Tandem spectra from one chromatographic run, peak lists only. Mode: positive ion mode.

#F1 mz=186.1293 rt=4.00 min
mass	Abundance
99.057	503
126.098	441
127.095	1305
145.105	1367
149.060	423
163.115	10000
164.119	855
181.123	2090
181.952	450
182.127	591
186.130	6499

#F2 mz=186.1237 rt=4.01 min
mass	Abundance
85.101	498
99.058	422
121.066	746
127.095	603
141.051	453
145.102	2361
163.114	10000
164.118	709
181.016	558
181.124	732
182.126	777

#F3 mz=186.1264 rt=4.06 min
mass	Abundance
77.005	406
93.036	724
99.058	555
103.054	443
107.056	668
127.094	1235
135.084	730
145.105	1442
146.105	693
163.114	10000
163.209	430
163.972	530
181.124	4143
182.127	804
186.130	8179

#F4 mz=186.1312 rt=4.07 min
mass	Abundance
79.023	538
87.023	465
121.071	946
127.088	490
128.095	587
141.057	742
141.979	465
143.083	547
145.105	408
163.115	10000
164.119	1606
177.021	522
180.022	628
181.124	2007
181.945	473
186.132	6250

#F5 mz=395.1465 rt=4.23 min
mass	Abundance
100.043	876
101.062	1296
109.063	893
183.074	911
195.128	1523
212.995	1173
237.100	630
277.211	701
310.978	543
315.911	665
334.154	1051
359.263	595
370.216	665
393.028	788
393.127	771
393.288	630
395.150	10000

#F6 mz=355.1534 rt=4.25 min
mass	Abundance
121.061	1598
137.059	10000
177.091	1864
179.075	2566
245.108	896
251.040	1114
353.195	944

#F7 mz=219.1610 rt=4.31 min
mass	Abundance
127.112	8623
128.115	1643
145.130	718
155.100	801
176.968	718
183.102	945
201.150	10000
202.154	1725
219.160	760

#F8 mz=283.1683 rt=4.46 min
mass	Abundance
101.059	1440
107.049	10000
108.052	3711
165.133	690
189.127	1481
208.112	751
222.113	406
236.940	507
239.178	751
265.213	1014
281.143	832

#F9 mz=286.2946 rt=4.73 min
mass	Abundance
183.178	482
240.230	10000
241.234	1492

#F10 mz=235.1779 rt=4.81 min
mass	Abundance
86.095	10000
177.074	3230
194.990	3230
219.137	2422
220.986	3417

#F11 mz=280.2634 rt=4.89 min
mass	Abundance
190.960	342
198.224	252
207.138	991
250.261	486
262.254	1027
263.049	883
263.241	775
264.200	342
278.243	901
278.257	955
280.267	10000

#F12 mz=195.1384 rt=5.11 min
mass	Abundance
111.043	2539
195.138	10000

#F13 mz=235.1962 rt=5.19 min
mass	Abundance
86.094	10000
123.116	1541
125.037	1793
208.962	1038
211.944	755
212.080	1951
216.968	1006

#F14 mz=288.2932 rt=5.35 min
mass	Abundance
167.141	5555
189.996	6545
240.261	5307
252.264	4690
258.840	5062
270.274	10000
271.278	7407

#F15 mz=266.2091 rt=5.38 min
mass	Abundance
91.056	959
231.171	1113
250.889	883
266.211	10000

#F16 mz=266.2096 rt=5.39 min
mass	Abundance
122.070	712
266.208	10000

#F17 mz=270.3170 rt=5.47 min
mass	Abundance
255.227	720
270.316	10000

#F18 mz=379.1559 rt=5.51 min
mass	Abundance
124.037	3888
169.084	3666
200.105	5109
315.142	4332
377.233	10000

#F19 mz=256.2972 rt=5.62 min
mass	Abundance
109.099	96
163.141	88
167.089	92
240.268	60
256.299	10000

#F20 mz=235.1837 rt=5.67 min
mass	Abundance
86.095	1543
87.097	336
112.846	145
229.991	199
235.182	10000

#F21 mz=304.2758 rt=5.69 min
mass	Abundance
91.053	5778
92.057	516
212.238	10000
213.240	1377

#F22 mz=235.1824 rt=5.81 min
mass	Abundance
86.095	2236
219.052	430
235.183	10000

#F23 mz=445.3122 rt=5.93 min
mass	Abundance
183.104	656
263.221	765
295.208	531
309.028	469
322.043	765
341.314	344
413.173	484
425.315	1110
427.336	469
427.981	547
429.222	453
443.215	672
445.317	10000

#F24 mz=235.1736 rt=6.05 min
mass	Abundance
86.094	10000
87.094	3796
125.031	2668

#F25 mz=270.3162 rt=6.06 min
mass	Abundance
90.050	362
211.143	611
249.030	634
254.252	498
270.320	10000

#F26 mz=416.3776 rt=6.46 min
mass	Abundance
114.091	369
132.102	1375
150.112	241
171.135	134
311.293	2512
312.151	120
312.301	393
413.218	104
416.374	10000

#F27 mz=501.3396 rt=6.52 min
mass	Abundance
101.097	737
107.071	737
123.079	547
124.083	737
133.083	447
134.088	391
145.126	648
227.243	369
233.150	715
245.095	279
245.137	313
255.123	927
255.154	424
319.227	704
371.227	861
415.179	414
415.239	559
421.359	1442
424.792	145
496.525	201
501.341	10000

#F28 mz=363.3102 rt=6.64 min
mass	Abundance
89.059	2355
117.088	525
133.090	1517
167.192	582
184.165	752
195.121	5049
196.124	1489
251.085	794
270.316	695
275.260	681
301.246	723
328.248	582
347.036	553
361.358	1617
363.314	10000

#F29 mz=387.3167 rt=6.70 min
mass	Abundance
113.098	4794
185.053	3108
197.148	2568
203.128	2838
239.239	6688
313.281	6418
345.215	2432
347.220	3040
358.276	1756
385.289	10000

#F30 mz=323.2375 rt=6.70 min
mass	Abundance
98.984	10000
213.215	1019
282.146	1248

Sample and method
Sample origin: Homo sapiens
Mass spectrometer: maXis
Preparation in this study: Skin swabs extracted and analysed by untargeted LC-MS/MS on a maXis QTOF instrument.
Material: skin swab
Clinical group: healthy
Project: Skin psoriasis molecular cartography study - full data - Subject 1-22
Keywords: Skin, Psoriasis
MassIVE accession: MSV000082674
